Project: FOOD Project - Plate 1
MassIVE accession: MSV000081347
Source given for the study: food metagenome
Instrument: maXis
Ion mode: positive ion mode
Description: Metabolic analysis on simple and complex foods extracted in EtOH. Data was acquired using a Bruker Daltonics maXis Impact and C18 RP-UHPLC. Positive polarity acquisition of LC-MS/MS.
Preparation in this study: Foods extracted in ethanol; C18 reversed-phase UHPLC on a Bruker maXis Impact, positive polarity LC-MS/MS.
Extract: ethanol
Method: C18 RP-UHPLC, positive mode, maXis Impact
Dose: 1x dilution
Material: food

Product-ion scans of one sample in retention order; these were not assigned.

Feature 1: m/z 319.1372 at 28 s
mz 140.0691 intens 9 | mz 205.0178 intens 10 | mz 205.0688 intens 138 | mz 245.0567 intens 8 | mz 317.1194 intens 34 | mz 319.1370 intens 1000

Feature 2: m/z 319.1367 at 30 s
mz 98.9765 intens 12 | mz 155.0648 intens 14 | mz 189.0413 intens 10 | mz 205.0693 intens 123 | mz 317.1215 intens 26 | mz 319.1360 intens 1000

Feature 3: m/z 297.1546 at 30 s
mz 83.0498 intens 49 | mz 111.0440 intens 62 | mz 115.0758 intens 97 | mz 120.0810 intens 1000 | mz 121.0842 intens 51 | mz 131.0500 intens 44 | mz 152.0582 intens 158 | mz 166.0854 intens 504 | mz 167.0904 intens 51

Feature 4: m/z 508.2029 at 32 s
mz 103.0535 intens 22 | mz 120.0809 intens 891 | mz 121.0839 intens 100 | mz 131.0486 intens 26 | mz 149.0600 intens 58 | mz 166.0866 intens 1000 | mz 167.0897 intens 121

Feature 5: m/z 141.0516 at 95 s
mz 105.0379 intens 34 | mz 112.0218 intens 378 | mz 113.0295 intens 1000 | mz 114.0372 intens 29 | mz 115.0531 intens 57 | mz 116.9671 intens 50 | mz 126.0375 intens 207

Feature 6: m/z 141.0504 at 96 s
mz 70.9933 intens 29 | mz 80.0498 intens 31 | mz 86.0194 intens 26 | mz 91.0543 intens 28 | mz 98.9559 intens 27 | mz 112.0219 intens 335 | mz 113.0290 intens 1000 | mz 115.0546 intens 83 | mz 126.0368 intens 198

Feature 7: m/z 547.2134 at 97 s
mz 146.0609 intens 112 | mz 159.0922 intens 66 | mz 188.0711 intens 1000 | mz 189.0766 intens 183 | mz 205.0979 intens 356 | mz 494.0118 intens 55

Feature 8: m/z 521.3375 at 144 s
mz 102.0923 intens 370 | mz 123.1177 intens 25 | mz 302.1952 intens 115 | mz 485.3586 intens 1000 | mz 486.3617 intens 367 | mz 487.3552 intens 26

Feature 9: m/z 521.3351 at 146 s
mz 102.0914 intens 259 | mz 128.1071 intens 45 | mz 164.0350 intens 103 | mz 182.0454 intens 25 | mz 302.1963 intens 122 | mz 424.3098 intens 30 | mz 485.3600 intens 1000 | mz 486.3009 intens 31 | mz 486.3642 intens 274 | mz 487.3658 intens 55

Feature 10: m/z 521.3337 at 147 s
mz 102.0913 intens 237 | mz 128.1095 intens 52 | mz 164.0316 intens 93 | mz 182.0442 intens 73 | mz 302.1961 intens 112 | mz 303.2057 intens 48 | mz 485.2833 intens 56 | mz 485.3577 intens 1000 | mz 486.3614 intens 212 | mz 487.3622 intens 83

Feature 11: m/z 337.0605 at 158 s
mz 197.0123 intens 119 | mz 212.9850 intens 471 | mz 215.0233 intens 208 | mz 215.9713 intens 45 | mz 222.9803 intens 71 | mz 230.9950 intens 1000 | mz 231.9976 intens 113 | mz 232.9981 intens 43 | mz 233.0337 intens 149 | mz 335.0215 intens 397

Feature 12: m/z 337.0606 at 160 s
mz 179.0024 intens 45 | mz 197.0124 intens 121 | mz 212.9848 intens 438 | mz 213.9877 intens 47 | mz 215.0229 intens 168 | mz 222.9810 intens 46 | mz 230.9955 intens 1000 | mz 231.9986 intens 87 | mz 233.0336 intens 162 | mz 335.0225 intens 353

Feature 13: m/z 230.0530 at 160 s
mz 126.0317 intens 433 | mz 141.0548 intens 1000 | mz 142.0576 intens 65 | mz 163.9781 intens 61 | mz 179.0022 intens 151 | mz 181.9891 intens 172 | mz 197.0129 intens 351 | mz 199.9984 intens 341 | mz 215.0230 intens 557 | mz 218.0104 intens 237

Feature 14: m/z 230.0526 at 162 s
mz 126.0308 intens 344 | mz 141.0553 intens 1000 | mz 163.9803 intens 66 | mz 179.0021 intens 137 | mz 181.9908 intens 93 | mz 195.9679 intens 50 | mz 197.0118 intens 201 | mz 200.0007 intens 200 | mz 215.0226 intens 345 | mz 218.0152 intens 135

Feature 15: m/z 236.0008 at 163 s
mz 197.9617 intens 65 | mz 202.1080 intens 143 | mz 211.9385 intens 209 | mz 212.9840 intens 585 | mz 215.0205 intens 70 | mz 215.9722 intens 303 | mz 222.9848 intens 65 | mz 228.9792 intens 116 | mz 230.9959 intens 1000 | mz 232.0007 intens 82

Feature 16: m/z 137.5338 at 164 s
mz 71.0128 intens 104 | mz 97.0280 intens 101 | mz 98.0367 intens 51 | mz 109.0061 intens 32 | mz 118.0103 intens 27 | mz 126.0312 intens 1000

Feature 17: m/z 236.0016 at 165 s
mz 197.9594 intens 106 | mz 211.9410 intens 237 | mz 212.9865 intens 487 | mz 213.9825 intens 95 | mz 215.0269 intens 87 | mz 215.9720 intens 244 | mz 222.9797 intens 112 | mz 228.9804 intens 97 | mz 230.9951 intens 1000 | mz 231.9984 intens 98

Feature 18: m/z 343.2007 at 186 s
mz 81.0699 intens 57 | mz 84.0807 intens 78 | mz 123.1157 intens 146 | mz 145.0503 intens 437 | mz 162.0762 intens 65 | mz 197.0173 intens 53 | mz 202.1091 intens 1000 | mz 203.1114 intens 50 | mz 243.1453 intens 53

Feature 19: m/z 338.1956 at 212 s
mz 89.0600 intens 455 | mz 133.0867 intens 301 | mz 161.0656 intens 352 | mz 163.0296 intens 415 | mz 207.0538 intens 915 | mz 233.0706 intens 613 | mz 251.0818 intens 1000 | mz 277.0988 intens 727 | mz 315.1580 intens 616 | mz 321.1193 intens 413

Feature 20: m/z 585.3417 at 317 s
mz 123.1177 intens 370 | mz 159.0669 intens 67 | mz 202.1087 intens 371 | mz 216.1243 intens 1000 | mz 217.1281 intens 105 | mz 324.2192 intens 219 | mz 371.2195 intens 845 | mz 372.2241 intens 199 | mz 397.2354 intens 66 | mz 585.3405 intens 571

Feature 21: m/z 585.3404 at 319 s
mz 123.1163 intens 80 | mz 124.1208 intens 28 | mz 159.0669 intens 101 | mz 176.0914 intens 40 | mz 216.1242 intens 1000 | mz 217.1274 intens 105 | mz 242.1389 intens 38 | mz 324.2203 intens 39 | mz 371.2189 intens 66 | mz 585.3428 intens 160

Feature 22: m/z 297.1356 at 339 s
mz 79.0587 intens 25 | mz 105.0712 intens 120 | mz 107.0847 intens 48 | mz 123.0824 intens 24 | mz 133.0374 intens 34 | mz 133.0666 intens 1000 | mz 134.0687 intens 105 | mz 151.0756 intens 23

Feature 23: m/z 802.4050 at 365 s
mz 140.0715 intens 98 | mz 152.0725 intens 207 | mz 188.0939 intens 103 | mz 337.2760 intens 769 | mz 338.2807 intens 185 | mz 538.2988 intens 183 | mz 556.3076 intens 1000 | mz 557.3093 intens 306 | mz 586.3196 intens 172 | mz 604.3267 intens 119

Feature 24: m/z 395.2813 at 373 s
mz 299.2264 intens 33 | mz 355.2194 intens 47 | mz 373.2303 intens 80 | mz 379.3154 intens 52 | mz 393.2613 intens 72 | mz 395.2798 intens 1000

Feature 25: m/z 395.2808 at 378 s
mz 110.0731 intens 61 | mz 136.0529 intens 34 | mz 202.1066 intens 58 | mz 337.2076 intens 50 | mz 377.2766 intens 30 | mz 379.3138 intens 107 | mz 393.2633 intens 242 | mz 395.2801 intens 1000

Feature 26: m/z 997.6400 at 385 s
mz 104.1084 intens 80 | mz 184.0759 intens 140 | mz 502.3353 intens 32 | mz 520.3469 intens 1000 | mz 521.3502 intens 273 | mz 522.3523 intens 51

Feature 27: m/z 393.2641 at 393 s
mz 275.1539 intens 45 | mz 276.1559 intens 22 | mz 379.3180 intens 22 | mz 390.2985 intens 19 | mz 391.2512 intens 54 | mz 393.2645 intens 1000

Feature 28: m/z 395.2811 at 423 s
mz 393.2646 intens 238 | mz 395.2804 intens 1000

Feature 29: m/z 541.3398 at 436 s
mz 104.1092 intens 311 | mz 146.9863 intens 53 | mz 341.3110 intens 79 | mz 365.1079 intens 64 | mz 483.2452 intens 81 | mz 487.2875 intens 461 | mz 541.3382 intens 1000

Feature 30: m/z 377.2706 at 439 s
mz 285.1797 intens 49 | mz 303.1866 intens 163 | mz 375.2557 intens 397 | mz 375.3705 intens 59 | mz 377.2705 intens 1000

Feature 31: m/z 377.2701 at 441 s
mz 303.1871 intens 43 | mz 375.2542 intens 337 | mz 377.2717 intens 1000

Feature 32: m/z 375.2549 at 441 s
mz 95.0884 intens 146 | mz 121.1035 intens 125 | mz 133.1002 intens 113 | mz 163.1486 intens 153 | mz 245.2298 intens 149 | mz 263.2416 intens 111 | mz 280.2414 intens 101 | mz 303.1878 intens 328 | mz 326.3469 intens 142 | mz 375.2558 intens 1000

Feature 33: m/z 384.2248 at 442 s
mz 99.0297 intens 51 | mz 126.0386 intens 1000 | mz 127.0393 intens 55 | mz 285.1756 intens 29 | mz 296.1705 intens 271 | mz 297.1740 intens 73 | mz 303.1889 intens 131

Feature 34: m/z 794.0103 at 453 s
mz 89.0610 intens 109 | mz 133.0878 intens 227 | mz 177.1148 intens 88 | mz 283.2671 intens 1000 | mz 284.2708 intens 156 | mz 393.2132 intens 52 | mz 437.2409 intens 44 | mz 481.2693 intens 73 | mz 525.2959 intens 60 | mz 569.3207 intens 50

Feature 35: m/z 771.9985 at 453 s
mz 89.0606 intens 95 | mz 133.0872 intens 238 | mz 177.1143 intens 76 | mz 283.2667 intens 1000 | mz 284.2686 intens 172 | mz 287.1527 intens 53 | mz 393.2165 intens 42 | mz 437.2407 intens 50 | mz 481.2679 intens 60 | mz 525.2925 intens 61

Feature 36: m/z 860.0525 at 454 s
mz 87.0445 intens 36 | mz 89.0613 intens 117 | mz 133.0873 intens 207 | mz 177.1146 intens 117 | mz 283.2672 intens 1000 | mz 284.2706 intens 208 | mz 349.1862 intens 39 | mz 481.2660 intens 49 | mz 525.2955 intens 77 | mz 569.3181 intens 63

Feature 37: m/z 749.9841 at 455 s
mz 89.0605 intens 116 | mz 133.0874 intens 219 | mz 177.1150 intens 92 | mz 243.1248 intens 42 | mz 283.2669 intens 1000 | mz 284.2708 intens 208 | mz 305.1628 intens 39 | mz 437.2405 intens 42 | mz 481.2672 intens 62 | mz 525.2910 intens 44

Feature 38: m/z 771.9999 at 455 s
mz 89.0606 intens 83 | mz 133.0878 intens 196 | mz 177.1140 intens 82 | mz 283.2669 intens 1000 | mz 284.2704 intens 181 | mz 287.1519 intens 41 | mz 331.1780 intens 32 | mz 437.2424 intens 43 | mz 481.2667 intens 56 | mz 525.2960 intens 44

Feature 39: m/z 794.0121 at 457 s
mz 89.0602 intens 93 | mz 133.0876 intens 195 | mz 177.1144 intens 78 | mz 283.2671 intens 1000 | mz 284.2711 intens 189 | mz 349.1872 intens 26 | mz 437.2427 intens 26 | mz 481.2685 intens 57 | mz 525.2941 intens 42 | mz 569.3192 intens 28

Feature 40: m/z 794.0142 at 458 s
mz 89.0615 intens 89 | mz 133.0878 intens 210 | mz 177.1140 intens 75 | mz 283.2671 intens 1000 | mz 284.2708 intens 203 | mz 287.1516 intens 29 | mz 305.1616 intens 26 | mz 437.2390 intens 30 | mz 481.2694 intens 55 | mz 525.2933 intens 41

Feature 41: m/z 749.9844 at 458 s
mz 89.0611 intens 107 | mz 133.0877 intens 184 | mz 177.1150 intens 69 | mz 239.2404 intens 27 | mz 283.2674 intens 1000 | mz 284.2707 intens 165 | mz 287.1528 intens 36 | mz 331.1793 intens 36 | mz 481.2650 intens 36 | mz 525.2951 intens 34

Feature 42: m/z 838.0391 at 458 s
mz 87.0457 intens 25 | mz 89.0607 intens 81 | mz 133.0876 intens 162 | mz 177.1143 intens 80 | mz 283.2671 intens 1000 | mz 284.2706 intens 187 | mz 437.2399 intens 27 | mz 481.2673 intens 34 | mz 525.2921 intens 39 | mz 569.3210 intens 25

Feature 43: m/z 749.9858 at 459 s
mz 89.0615 intens 92 | mz 133.0879 intens 179 | mz 177.1152 intens 78 | mz 283.2672 intens 1000 | mz 284.2704 intens 199 | mz 287.1537 intens 31 | mz 305.1625 intens 28 | mz 331.1793 intens 29 | mz 437.2446 intens 37 | mz 481.2686 intens 47

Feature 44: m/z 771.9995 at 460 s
mz 89.0609 intens 73 | mz 133.0880 intens 147 | mz 177.1147 intens 55 | mz 283.2671 intens 1000 | mz 284.2699 intens 209 | mz 287.1524 intens 31 | mz 331.1791 intens 29 | mz 437.2448 intens 33 | mz 481.2673 intens 46 | mz 525.2927 intens 31

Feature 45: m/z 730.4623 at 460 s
mz 89.0615 intens 63 | mz 133.0879 intens 141 | mz 177.1150 intens 49 | mz 283.2671 intens 1000 | mz 284.2710 intens 211 | mz 437.2429 intens 51 | mz 481.2690 intens 48 | mz 727.4415 intens 96 | mz 727.9426 intens 76 | mz 728.4454 intens 44

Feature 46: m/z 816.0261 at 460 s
mz 89.0610 intens 74 | mz 133.0881 intens 133 | mz 177.1140 intens 67 | mz 184.0754 intens 44 | mz 283.2672 intens 1000 | mz 284.2707 intens 208 | mz 287.1496 intens 23 | mz 437.2412 intens 31 | mz 481.2686 intens 33 | mz 525.2964 intens 32

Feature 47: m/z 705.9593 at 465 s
mz 89.0610 intens 57 | mz 133.0877 intens 112 | mz 177.1138 intens 45 | mz 184.0753 intens 33 | mz 239.2418 intens 28 | mz 283.2678 intens 1000 | mz 284.2709 intens 210 | mz 331.1777 intens 22 | mz 437.2413 intens 23

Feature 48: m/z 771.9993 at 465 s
mz 89.0613 intens 61 | mz 133.0879 intens 139 | mz 177.1153 intens 46 | mz 255.2343 intens 26 | mz 261.1354 intens 23 | mz 283.2672 intens 1000 | mz 284.2710 intens 189 | mz 285.2735 intens 31 | mz 349.1840 intens 23 | mz 437.2412 intens 24

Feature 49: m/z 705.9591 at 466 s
mz 89.0608 intens 65 | mz 133.0880 intens 110 | mz 177.1147 intens 41 | mz 239.2416 intens 24 | mz 283.2673 intens 1000 | mz 284.2707 intens 183 | mz 285.2724 intens 25 | mz 348.2929 intens 42 | mz 379.2859 intens 90 | mz 393.2155 intens 21

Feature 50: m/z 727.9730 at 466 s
mz 89.0607 intens 57 | mz 133.0874 intens 127 | mz 283.2672 intens 1000 | mz 284.2707 intens 207 | mz 339.2935 intens 79 | mz 374.2641 intens 135 | mz 375.2715 intens 60 | mz 377.2717 intens 336 | mz 378.2753 intens 51 | mz 379.2870 intens 63

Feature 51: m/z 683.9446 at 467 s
mz 89.0618 intens 59 | mz 133.0877 intens 111 | mz 155.0729 intens 23 | mz 177.1153 intens 45 | mz 255.2366 intens 59 | mz 283.2675 intens 1000 | mz 284.2706 intens 223 | mz 305.1625 intens 25 | mz 326.3086 intens 30 | mz 393.2120 intens 27

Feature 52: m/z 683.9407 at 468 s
mz 87.0443 intens 22 | mz 89.0611 intens 69 | mz 133.0878 intens 130 | mz 177.1140 intens 26 | mz 239.2386 intens 42 | mz 283.2654 intens 1000 | mz 284.2674 intens 216 | mz 305.1578 intens 29 | mz 326.3033 intens 36 | mz 675.4669 intens 33

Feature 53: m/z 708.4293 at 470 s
mz 133.0860 intens 77 | mz 184.0732 intens 86 | mz 283.2644 intens 921 | mz 284.2655 intens 175 | mz 365.1070 intens 101 | mz 367.2447 intens 145 | mz 379.2827 intens 147 | mz 686.4156 intens 64 | mz 705.4203 intens 52 | mz 708.4276 intens 1000

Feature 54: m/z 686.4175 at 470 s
mz 89.0613 intens 56 | mz 133.0880 intens 118 | mz 184.0727 intens 35 | mz 283.2630 intens 771 | mz 284.2679 intens 182 | mz 379.2858 intens 47 | mz 437.2344 intens 35 | mz 683.4122 intens 35 | mz 683.9138 intens 36 | mz 686.4172 intens 1000

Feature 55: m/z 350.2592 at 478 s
mz 95.0857 intens 214 | mz 112.0286 intens 824 | mz 121.0344 intens 249 | mz 131.0020 intens 373 | mz 149.0136 intens 478 | mz 167.0233 intens 382 | mz 223.0496 intens 559 | mz 313.2069 intens 351 | mz 313.2760 intens 327 | mz 331.2161 intens 1000

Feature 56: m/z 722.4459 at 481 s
mz 133.0871 intens 260 | mz 184.0726 intens 368 | mz 311.2949 intens 1000 | mz 312.2978 intens 178 | mz 365.1061 intens 353 | mz 379.2841 intens 143 | mz 437.2427 intens 125 | mz 551.4996 intens 149 | mz 719.4362 intens 101 | mz 722.4426 intens 952

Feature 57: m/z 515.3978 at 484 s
mz 112.0284 intens 194 | mz 149.0131 intens 157 | mz 223.0485 intens 293 | mz 231.1441 intens 454 | mz 313.2068 intens 190 | mz 331.2163 intens 441 | mz 350.2590 intens 1000 | mz 350.7603 intens 553 | mz 387.2419 intens 316 | mz 405.2531 intens 157

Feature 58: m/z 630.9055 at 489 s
mz 89.0607 intens 81 | mz 111.0453 intens 27 | mz 133.0854 intens 177 | mz 175.0986 intens 26 | mz 177.1127 intens 66 | mz 283.2637 intens 1000 | mz 284.2673 intens 188 | mz 311.2950 intens 179 | mz 312.2987 intens 29 | mz 393.2047 intens 27

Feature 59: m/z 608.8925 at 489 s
mz 89.0599 intens 45 | mz 99.0443 intens 25 | mz 133.0865 intens 54 | mz 177.1128 intens 24 | mz 283.2636 intens 1000 | mz 284.2657 intens 235 | mz 311.2946 intens 25 | mz 606.6979 intens 38

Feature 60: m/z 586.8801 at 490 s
mz 89.0601 intens 49 | mz 99.0442 intens 27 | mz 133.0869 intens 82 | mz 177.1123 intens 42 | mz 283.2638 intens 1000 | mz 284.2676 intens 221 | mz 311.2953 intens 26
